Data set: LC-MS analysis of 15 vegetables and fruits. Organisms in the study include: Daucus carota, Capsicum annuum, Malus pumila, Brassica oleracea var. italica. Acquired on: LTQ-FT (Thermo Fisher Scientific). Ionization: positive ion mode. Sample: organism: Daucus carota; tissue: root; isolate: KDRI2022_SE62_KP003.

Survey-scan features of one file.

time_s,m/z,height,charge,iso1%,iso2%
2781,788.257,8.3e3,-,-,-
2781,1124.100,7.3e3,-,-,-
2784,391.284,2.8e4,-,-,-
2784,383.169,1.9e4,-,-,-
2784,195.087,4.1e3,-,-,-
2787,464.248,3.3e4,1,27,-
2787,401.180,2.6e4,-,-,-
2787,419.190,1.0e4,-,-,-
2787,611.323,4.3e3,-,-,-
2789,476.211,3.6e4,-,-,-
2789,434.273,1.7e4,-,-,-
2789,633.216,1.4e4,-,-,-
2789,480.241,8.5e3,-,-,-
2791,628.260,4.9e4,1,29,-
2791,435.251,1.4e4,-,-,-
2791,649.188,1.4e4,-,-,-
2791,481.167,1.3e4,-,-,-
2793,786.253,5.5e4,1,49,-
2793,559.180,2.6e4,1,32,-
2793,399.142,9.7e3,-,-,-
2793,647.169,8.1e3,-,-,-
2793,196.017,5.6e3,-,-,-
2796,612.645,2.3e4,-,-,-
2796,384.187,1.7e4,-,-,-
2796,367.159,1.2e4,-,-,-
2796,349.149,1.1e4,-,-,-
2796,549.162,9.8e3,-,-,-
2796,537.210,7.5e3,-,-,-
2799,750.203,2.2e4,-,-,-
2799,591.169,2.2e4,-,-,-
2799,638.206,1.8e4,-,-,-
2799,964.831,1.3e4,-,-,-
2799,225.148,1.3e4,-,-,-
2799,207.137,9.2e3,-,-,-
2799,285.220,8.1e3,-,-,-
2802,429.138,2.9e4,-,-,-
2802,959.674,1.0e4,-,-,-
2804,584.264,7.2e3,-,-,-
2804,250.209,4.1e3,-,-,-
2806,446.165,1.1e4,-,-,-
